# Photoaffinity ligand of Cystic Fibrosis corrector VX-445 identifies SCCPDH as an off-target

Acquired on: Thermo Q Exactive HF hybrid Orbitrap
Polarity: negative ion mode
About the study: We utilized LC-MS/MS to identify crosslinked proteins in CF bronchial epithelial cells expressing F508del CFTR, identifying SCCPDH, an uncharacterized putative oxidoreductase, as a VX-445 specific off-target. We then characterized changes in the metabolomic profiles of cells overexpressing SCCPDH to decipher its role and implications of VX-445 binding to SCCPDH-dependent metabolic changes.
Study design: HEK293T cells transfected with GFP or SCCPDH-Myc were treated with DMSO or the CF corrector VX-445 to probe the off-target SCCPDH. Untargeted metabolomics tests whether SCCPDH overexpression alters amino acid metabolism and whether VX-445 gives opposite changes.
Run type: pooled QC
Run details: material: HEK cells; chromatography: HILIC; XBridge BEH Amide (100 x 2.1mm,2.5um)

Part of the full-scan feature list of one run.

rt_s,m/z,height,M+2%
367,866.361,4.2e4,-
367,691.917,2.5e4,-
367,1020.154,2.3e4,-
367,1031.821,2.2e4,-
367,657.890,6.7e4,-
367,997.326,5.4e4,-
367,963.333,4.9e4,-
367,951.500,4.6e4,-
367,657.388,4.4e4,-
367,997.861,2.8e4,-
367,182.977,2.1e4,-
368,725.409,9.0e4,-
368,521.914,8.9e4,-
368,997.360,7.7e4,-
368,126.002,5.3e4,-
368,895.914,3.8e4,-
368,590.903,3.5e4,-
368,1036.330,2.7e4,-
368,1019.846,2.3e4,-
368,861.385,1.1e5,-
368,759.403,8.9e4,-
368,182.043,7.5e4,-
368,181.976,5.4e4,-
368,521.981,5.4e4,-
368,1042.150,5.2e4,-
368,759.905,3.6e4,-
368,934.884,2.7e4,-
368,1042.508,2.5e4,-
368,974.496,2.5e4,-
368,726.879,2.1e4,-
368,895.378,1.1e5,-
368,385.939,1.0e5,-
368,963.366,8.3e4,-
368,589.969,7.1e4,-
368,259.982,5.6e4,-
368,453.993,5.1e4,-
368,759.871,4.0e4,-
368,861.887,4.0e4,-
368,895.846,3.5e4,-
368,657.422,3.2e4,-
368,318.018,3.0e4,-
368,793.397,1.2e5,-
368,657.957,7.2e4,-
368,386.006,4.5e4,-
368,968.877,3.3e4,-
368,1031.888,2.6e4,-
368,726.412,2.1e4,-
369,114.989,1.6e5,-
369,929.372,9.0e4,-
369,929.875,3.9e4,-
369,827.926,3.1e4,-
369,832.868,2.6e4,-
369,963.900,3.8e4,-
369,759.938,2.5e4,-
369,827.391,1.1e5,-
369,793.932,8.3e4,-
369,861.920,7.6e4,-
369,1031.856,2.5e4,-
369,191.994,2.0e5,-
369,114.055,9.8e4,-
370,1031.354,5.9e4,-
370,900.354,5.0e4,-
370,997.894,4.1e4,-
370,827.893,3.7e4,-
370,1002.335,3.6e4,-
370,934.349,3.3e4,-
370,764.881,2.7e4,-
370,730.385,5.9e4,-
370,929.907,5.6e4,-
370,968.342,3.8e4,-
370,725.945,8.9e4,-
370,725.911,3.8e4,-
370,900.890,3.4e4,-
370,798.875,2.6e4,-
370,764.379,5.4e4,-
370,1002.871,2.3e4,-
371,798.373,5.6e4,-
371,832.367,5.1e4,-
371,152.119,5.4e4,-
371,798.908,3.6e4,-
371,866.896,3.4e4,-
371,1036.864,2.4e4,-
372,803.884,7.1e4,-
372,696.391,4.2e4,-
372,871.872,4.1e4,-
372,79.957,3.5e4,-
372,832.902,3.2e4,-
372,735.896,6.6e4,-
372,939.860,2.6e4,-
372,531.932,1.0e5,-
372,764.914,2.9e4,-
372,599.920,8.5e4,-
372,667.908,7.6e4,-
373,327.970,8.6e4,-
373,463.944,9.7e4,-
373,623.085,2.9e4,-
373,395.957,8.9e4,-
373,215.160,1.9e5,-
374,691.073,2.2e4,-
374,191.994,1.3e5,-
